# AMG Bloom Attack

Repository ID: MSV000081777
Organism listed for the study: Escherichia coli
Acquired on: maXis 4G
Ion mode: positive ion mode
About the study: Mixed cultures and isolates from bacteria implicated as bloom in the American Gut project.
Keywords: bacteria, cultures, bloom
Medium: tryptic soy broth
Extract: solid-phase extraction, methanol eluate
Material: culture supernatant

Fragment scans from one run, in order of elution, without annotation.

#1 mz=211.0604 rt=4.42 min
211.0604 : 999
86.0616 : 170
183.0761 : 121
98.0229 : 39
114.0453 : 35
154.0122 : 34
138.0594 : 19
156.0180 : 19
180.0014 : 17
165.0956 : 17
168.0493 : 17
168.0723 : 17
143.9376 : 16
170.1248 : 16
110.0282 : 15
139.0755 : 15
185.0911 : 15
162.9671 : 15
131.8858 : 14
186.9210 : 14
127.0368 : 14
138.0777 : 14

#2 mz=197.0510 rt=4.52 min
197.0513 : 999
169.0699 : 116
124.0631 : 80
141.0815 : 66
154.0131 : 54
155.0135 : 46
100.0385 : 40
125.0745 : 40
174.9009 : 39
169.0426 : 36
178.9145 : 36
181.1061 : 36
132.9391 : 34
143.9067 : 34
131.9011 : 33
97.0096 : 31
118.8715 : 29
150.9224 : 29
172.8923 : 27
154.8826 : 24

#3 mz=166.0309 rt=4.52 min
166.0328 : 999
124.0374 : 543
84.9256 : 230
121.0311 : 204
97.0318 : 152
149.9567 : 126
139.0682 : 113
148.9986 : 96
153.9876 : 87
74.9008 : 78
136.0409 : 61
109.0562 : 48

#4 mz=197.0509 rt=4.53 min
197.0520 : 999
154.0096 : 136
98.0226 : 83
100.0395 : 74
147.9783 : 44
153.8263 : 39
169.0337 : 34
121.0273 : 28
178.0064 : 27
125.9160 : 26
133.9203 : 26
143.9153 : 26
139.0224 : 25
156.9637 : 25
178.0436 : 23
125.0617 : 22
140.8927 : 22
154.8911 : 22
169.0651 : 16
98.9255 : 15

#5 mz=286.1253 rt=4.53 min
86.0636 : 999
132.0515 : 792
85.0595 : 136
110.0298 : 131
115.8992 : 112
95.0531 : 104
86.0190 : 87
133.0600 : 87
186.9574 : 82
244.0253 : 82
87.0668 : 71
240.1277 : 71
208.9137 : 65
133.9352 : 63
137.0777 : 63
271.0957 : 60
112.0352 : 57
207.0709 : 57
226.0000 : 57
205.0252 : 55
239.0562 : 55
246.9561 : 55

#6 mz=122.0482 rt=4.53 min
105.0281 : 999
122.0478 : 299
79.0220 : 61
106.0322 : 50
79.0027 : 24

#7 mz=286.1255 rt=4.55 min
132.0492 : 999
86.0634 : 874
155.0766 : 111
85.0655 : 95
178.0639 : 91
240.1345 : 90
183.0729 : 75
110.0269 : 74
95.0452 : 71
134.0469 : 58
251.0616 : 55
87.0653 : 53
124.0376 : 51
132.0720 : 51
234.9244 : 40
137.0655 : 38
176.8402 : 38
219.0248 : 38
225.0292 : 38
131.0539 : 37
261.0215 : 37
132.0215 : 34

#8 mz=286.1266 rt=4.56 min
132.0498 : 999
86.0627 : 692
155.0818 : 135
110.0283 : 94
133.0568 : 78
244.9152 : 67
131.9871 : 60
138.0884 : 54
76.8980 : 50
115.9941 : 48
252.0012 : 44
274.0142 : 43
151.9973 : 41
240.1372 : 41
251.0494 : 41
80.9203 : 37
149.0735 : 37
156.0777 : 37
228.0524 : 37
237.8730 : 37
286.1297 : 37
212.9966 : 34

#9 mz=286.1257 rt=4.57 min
132.0507 : 999
86.0636 : 582
110.0278 : 210
133.0536 : 190
155.0832 : 110
251.0539 : 82
116.0231 : 77
241.0233 : 77
226.0529 : 72
274.0110 : 72
83.0533 : 70
178.0568 : 70
230.9295 : 67
242.0735 : 65
267.1054 : 62
283.1789 : 62
128.0578 : 60
150.0307 : 60
172.0147 : 60
268.9491 : 60
87.0637 : 57
220.9615 : 57

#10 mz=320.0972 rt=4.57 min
120.0340 : 999
166.0220 : 931
121.0395 : 146
155.0836 : 132
167.0240 : 90
81.0395 : 64
95.0426 : 44
153.0367 : 44
139.0002 : 30
152.9993 : 30
184.0306 : 30
263.8666 : 28
128.0188 : 25
203.8519 : 25
185.8970 : 24
107.0125 : 23
200.0209 : 23
149.0034 : 22
274.1124 : 22
220.9764 : 21
126.0127 : 20
282.9497 : 20

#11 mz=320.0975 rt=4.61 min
166.0227 : 999
120.0336 : 861
167.0217 : 124
85.0688 : 66
121.0372 : 63
155.0824 : 40
95.0469 : 36
274.1078 : 32
149.0014 : 29
81.0376 : 21
252.0188 : 21

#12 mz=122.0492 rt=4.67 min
105.0294 : 999
122.0487 : 209

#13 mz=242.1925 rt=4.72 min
242.1911 : 999
143.9376 : 232
233.0078 : 164
135.0163 : 148
197.0417 : 135
226.0923 : 122
97.0640 : 101
154.0228 : 101
83.0462 : 93
157.0323 : 93
202.9243 : 93
212.9133 : 84
196.8973 : 80
196.9521 : 80
172.0072 : 76
192.8036 : 72
84.9254 : 59
143.0238 : 51
185.0202 : 51
198.9060 : 51

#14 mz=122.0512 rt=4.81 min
105.0311 : 999
122.0502 : 160
106.0349 : 76
79.0306 : 23

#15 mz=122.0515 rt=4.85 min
105.0305 : 999
122.0521 : 127
106.0352 : 113
103.0173 : 42

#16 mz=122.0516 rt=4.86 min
105.0307 : 999
122.0511 : 272
106.0366 : 134
103.0172 : 36
77.0112 : 27
87.9870 : 27
95.0172 : 23
113.9202 : 23

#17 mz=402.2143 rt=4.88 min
283.1603 : 999
402.2120 : 842
284.1632 : 260
273.9857 : 35
210.9325 : 33
206.9423 : 32
272.9629 : 32
367.3828 : 32
307.8994 : 31
356.0712 : 31
385.0373 : 31
367.8741 : 29
177.0075 : 27
359.3659 : 27
132.9372 : 26
283.0966 : 26
348.8572 : 26
195.0460 : 25
232.0177 : 25
95.0517 : 24
209.8797 : 24
347.3732 : 24

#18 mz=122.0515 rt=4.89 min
105.0314 : 999
122.0515 : 353
106.0346 : 165
103.0165 : 107
105.0092 : 80
79.0246 : 51
104.9867 : 25

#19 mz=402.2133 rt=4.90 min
283.1613 : 999
402.2125 : 726
284.1694 : 137
285.1720 : 42
377.8570 : 34
211.0632 : 31
85.0320 : 29
116.0168 : 29
203.0403 : 28
327.8593 : 27
361.9988 : 26
374.1233 : 26
363.7393 : 25
109.0633 : 24
358.3625 : 24
388.0334 : 23
115.0369 : 21
282.9648 : 21
312.8175 : 21
115.9240 : 20
243.9706 : 20
291.8820 : 20

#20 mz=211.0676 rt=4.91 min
211.0681 : 999
86.0632 : 174
183.0827 : 165
154.0192 : 87
168.0199 : 45
138.0778 : 32
98.0190 : 32
114.0524 : 32
177.9752 : 21
140.0875 : 21
182.9373 : 19
177.9901 : 18
180.0114 : 18
181.0069 : 17
151.0084 : 16
139.0837 : 15
129.0565 : 14
192.8395 : 14

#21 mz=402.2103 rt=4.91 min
283.1609 : 999
284.1626 : 298
402.2115 : 290
294.7843 : 61
378.9776 : 61
136.0671 : 59
332.8455 : 56
130.0202 : 51
97.0091 : 49
159.9717 : 49
185.9208 : 48
399.9052 : 48
173.0383 : 43
347.1361 : 43
201.8729 : 41
347.8557 : 41
81.0377 : 40
129.0493 : 38
322.9753 : 38
135.9133 : 36
382.9507 : 36
243.8581 : 35

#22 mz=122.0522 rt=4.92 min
105.0314 : 999
122.0522 : 270
106.0347 : 131
103.0127 : 56
79.0247 : 48

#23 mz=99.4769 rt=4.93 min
96.9747 : 999
86.9727 : 398
87.9894 : 218
87.9737 : 138
95.9692 : 111

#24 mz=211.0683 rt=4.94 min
211.0690 : 999
86.0645 : 139
183.0851 : 107
114.0483 : 55
98.0079 : 50
138.0716 : 49
154.0201 : 47
127.0965 : 43
98.0237 : 41
165.0403 : 40
128.0291 : 38
136.0632 : 38
95.0512 : 36
97.9534 : 36
127.0397 : 36
87.0645 : 33
133.9203 : 33
195.0214 : 28
168.0163 : 22

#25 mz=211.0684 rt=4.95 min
211.0676 : 999
86.0661 : 103
183.0819 : 88
98.0237 : 82
138.0759 : 70
114.0503 : 59
153.0175 : 53
123.0335 : 47
168.1293 : 46
184.0816 : 40
155.0903 : 38
176.0102 : 38
194.0390 : 36
201.9393 : 36
187.0077 : 35
194.0194 : 32
150.0094 : 30
84.9309 : 26
154.0205 : 26
107.0477 : 23
138.0393 : 21

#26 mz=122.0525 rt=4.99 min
105.0320 : 999
122.0535 : 210
106.0360 : 86
79.0254 : 70
103.0186 : 45

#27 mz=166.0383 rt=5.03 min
166.0390 : 999
124.0451 : 541
125.9328 : 275
161.9517 : 255
123.0496 : 187
122.0355 : 156
139.0696 : 153
125.0257 : 111
84.9290 : 103
149.0181 : 103
118.9809 : 95
126.9053 : 95
102.9338 : 92
138.0504 : 92
148.1426 : 92
119.0120 : 88
95.9104 : 84
148.8542 : 84
123.9240 : 80
142.9162 : 80
146.9069 : 80
113.0131 : 76

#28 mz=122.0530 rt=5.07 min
105.0323 : 999
122.0534 : 304
103.0180 : 49
106.0375 : 31
116.9331 : 25
105.0041 : 21

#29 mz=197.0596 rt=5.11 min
197.0596 : 999
98.0231 : 117
100.0428 : 65
190.9247 : 63
111.0344 : 57
124.0695 : 57
101.9451 : 55
120.0384 : 55
149.9173 : 50
174.9147 : 50
153.0153 : 48
154.0191 : 48
169.0714 : 46
170.0811 : 44
126.0346 : 42
153.0828 : 42
179.9429 : 42
131.8631 : 40
155.9264 : 40
192.8660 : 34
190.8992 : 26

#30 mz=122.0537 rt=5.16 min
105.0329 : 999
122.0552 : 295
106.0337 : 86
103.0175 : 47
104.9611 : 21

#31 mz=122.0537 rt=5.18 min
105.0329 : 999
122.0538 : 230
79.0275 : 31
103.0170 : 23

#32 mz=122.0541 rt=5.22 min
105.0339 : 999
122.0536 : 202
106.0364 : 102
103.0157 : 46
79.0264 : 43
120.0278 : 31

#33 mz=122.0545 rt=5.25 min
105.0339 : 999
122.0542 : 210
103.0185 : 34
106.0418 : 30
105.0639 : 25
118.9891 : 22

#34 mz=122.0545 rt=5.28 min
105.0340 : 999
122.0545 : 173

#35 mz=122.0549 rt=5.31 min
105.0341 : 999
122.0549 : 226
103.0205 : 58
87.9950 : 37
104.9993 : 34
118.9154 : 30
83.0304 : 24
97.9770 : 24
106.0335 : 23
114.0120 : 22
82.0420 : 21
107.9770 : 20

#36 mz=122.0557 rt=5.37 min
105.0344 : 999
122.0555 : 186
106.0358 : 47

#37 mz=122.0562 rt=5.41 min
105.0349 : 999
122.0558 : 292

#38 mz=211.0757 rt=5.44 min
211.0752 : 999
138.0833 : 241
86.0678 : 230
183.0986 : 159
114.0534 : 125
154.0288 : 112
140.0960 : 97
150.0137 : 62
192.0735 : 60
108.0107 : 58
138.0311 : 52
155.1069 : 52
154.0838 : 50
91.0233 : 45
148.8933 : 45
174.9689 : 41
98.0259 : 28

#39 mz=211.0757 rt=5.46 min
211.0748 : 999
86.0703 : 156
98.0236 : 97
138.0812 : 57
155.1056 : 50
206.9110 : 49
182.0193 : 46
138.1589 : 43
169.0182 : 43
152.0238 : 40
114.0495 : 37
127.9480 : 37
154.0163 : 36
184.0962 : 34
110.0591 : 31
153.0512 : 27
193.0371 : 27
111.9815 : 26
183.0869 : 26
84.0525 : 24
112.0387 : 21
153.9074 : 21

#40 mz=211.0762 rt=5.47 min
211.0761 : 999
86.0685 : 250
154.0244 : 46
150.0218 : 38
156.0234 : 35
85.0033 : 31
194.9286 : 31
155.0889 : 29
161.0066 : 28
195.0242 : 25
98.0317 : 23
152.0338 : 23
110.0380 : 22
114.0389 : 21
114.0524 : 21
138.0852 : 21
148.8871 : 21
205.8704 : 20
157.0276 : 18
129.0377 : 17
183.0893 : 15
124.0598 : 14

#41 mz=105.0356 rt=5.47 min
105.0356 : 999
79.0278 : 111
103.0204 : 107
80.0306 : 49
103.0634 : 18

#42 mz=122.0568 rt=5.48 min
105.0351 : 999
122.0574 : 212
106.0390 : 74
103.0224 : 37
83.0382 : 25

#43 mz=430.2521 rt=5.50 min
311.1951 : 999
430.2523 : 944
312.2030 : 111
313.2039 : 24
174.0407 : 23
263.0585 : 23
86.0661 : 22
271.1375 : 22
428.1244 : 22
135.9224 : 21
144.9376 : 21
245.9927 : 21
248.0305 : 20
259.9871 : 20

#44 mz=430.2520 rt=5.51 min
311.1960 : 999
430.2526 : 709
312.1997 : 245
313.2073 : 50
192.7746 : 47
85.0732 : 45
317.0727 : 38
110.0414 : 36
161.9582 : 33
294.9649 : 33
188.0355 : 28
80.9253 : 27
295.7721 : 26
260.0528 : 24
129.0684 : 23
263.0442 : 23
270.9299 : 23
355.8389 : 23
385.6623 : 23
348.6717 : 22
93.0287 : 22
130.0243 : 22

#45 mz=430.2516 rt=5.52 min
430.2535 : 999
311.1959 : 829
312.1962 : 190
203.9431 : 31
171.0572 : 29
210.8627 : 26
252.0942 : 26
114.1002 : 25
216.0773 : 25
95.0573 : 24
146.9142 : 24
177.1039 : 24
204.0508 : 24
83.0373 : 23
181.9859 : 23
202.8316 : 22
121.9723 : 21
370.2232 : 21
388.0419 : 21
83.0550 : 20
129.0652 : 20
208.8192 : 20

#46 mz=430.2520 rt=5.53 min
311.1964 : 999
430.2552 : 847
312.2004 : 314
102.0656 : 85
99.9640 : 72
402.0804 : 57
138.0762 : 49
171.1054 : 49
311.0983 : 47
297.9740 : 46
124.9952 : 44
398.8934 : 44
197.8902 : 43
306.9416 : 43
346.0490 : 43
101.0378 : 41
355.4150 : 39
193.0416 : 38
291.0966 : 38
374.0289 : 38
167.0614 : 36
84.9333 : 34

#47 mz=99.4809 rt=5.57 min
96.9796 : 999
96.9983 : 391
87.9767 : 226
78.9954 : 122
87.9953 : 113

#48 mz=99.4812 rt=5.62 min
96.9791 : 999
87.9761 : 180
97.1197 : 54
97.8972 : 37

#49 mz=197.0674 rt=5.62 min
197.0672 : 999
169.0793 : 127
141.0951 : 101
100.0248 : 83
170.0895 : 74
139.0489 : 62
111.0103 : 60
154.0272 : 60
153.0163 : 55
136.8862 : 51
98.0294 : 48
111.9898 : 48
154.8844 : 48
181.0442 : 48
148.9128 : 46
124.0722 : 44
180.0252 : 39
154.0513 : 37
110.0291 : 32
154.9160 : 28

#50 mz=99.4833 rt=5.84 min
96.9819 : 999
97.9799 : 132
89.9280 : 100

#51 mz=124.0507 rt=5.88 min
124.0519 : 999
106.0411 : 75
83.0353 : 40
107.0263 : 39
116.9392 : 35
115.9263 : 16
84.0384 : 15

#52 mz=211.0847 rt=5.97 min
211.0851 : 999
86.0708 : 206
98.0324 : 120
114.0598 : 65
154.0299 : 44
183.0957 : 34
109.0444 : 28
176.2130 : 27
125.0348 : 25
97.0421 : 23
116.9384 : 23
127.0520 : 21
138.0919 : 21
93.9350 : 20
151.8954 : 20
184.0710 : 19
204.1490 : 19
126.0401 : 19
184.1026 : 18
168.0265 : 17
166.0379 : 11
168.0916 : 11

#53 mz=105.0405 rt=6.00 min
105.0409 : 999
79.0303 : 183
103.0265 : 133
81.0059 : 55

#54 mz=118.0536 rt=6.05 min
118.0537 : 999
76.9129 : 54
94.9170 : 48
104.9042 : 44
96.9689 : 34
112.9232 : 22

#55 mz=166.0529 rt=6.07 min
124.0526 : 999
166.0530 : 639
125.0454 : 258
120.0481 : 240
84.9338 : 182
163.9389 : 169
109.0447 : 124
119.0270 : 115
132.0255 : 107
148.0465 : 98
103.0257 : 93
121.0525 : 84
139.0857 : 80

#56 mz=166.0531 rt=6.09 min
124.0541 : 999
166.0513 : 922
102.9428 : 123
124.0340 : 95
125.0542 : 90
121.0478 : 85
140.0433 : 74
136.0613 : 61
123.0560 : 56
125.0316 : 56
126.0323 : 56
109.0461 : 49
148.0443 : 46

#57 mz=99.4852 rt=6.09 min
96.9838 : 999
97.9819 : 171
79.9770 : 129
74.9183 : 120
87.9779 : 120

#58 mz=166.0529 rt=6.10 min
166.0528 : 999
124.0497 : 341
125.0485 : 146
82.0443 : 84
103.0255 : 70
120.9327 : 65
139.0849 : 65
120.0455 : 63
121.0445 : 56
138.0620 : 33
84.9379 : 30

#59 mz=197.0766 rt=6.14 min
197.0762 : 999
98.0284 : 119
154.0406 : 87
169.0856 : 84
183.0471 : 75
120.0360 : 64
155.9252 : 62
142.9479 : 57
193.8809 : 57
133.9462 : 50
145.9920 : 50
142.1022 : 48
113.0049 : 46
170.0868 : 46
125.0441 : 41
137.0315 : 41
154.9289 : 30

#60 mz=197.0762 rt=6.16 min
197.0772 : 999
154.0345 : 159
125.0818 : 53
97.0557 : 44
100.0467 : 41
115.0550 : 41
89.0372 : 39
141.1016 : 39
169.0885 : 39
154.9297 : 37
124.0832 : 35
180.0107 : 35
192.8646 : 35
91.0340 : 33
117.9048 : 28
161.9278 : 28
167.9146 : 25

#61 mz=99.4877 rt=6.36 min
96.9859 : 999
87.9819 : 255
97.9814 : 128
88.0014 : 71
88.9812 : 57
97.0078 : 57

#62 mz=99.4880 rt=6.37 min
96.9849 : 999
97.9841 : 233
87.9804 : 203
88.0030 : 161
92.9267 : 155

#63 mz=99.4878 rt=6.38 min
96.9852 : 999
78.9809 : 159
87.9822 : 157
92.9788 : 82
78.9980 : 72
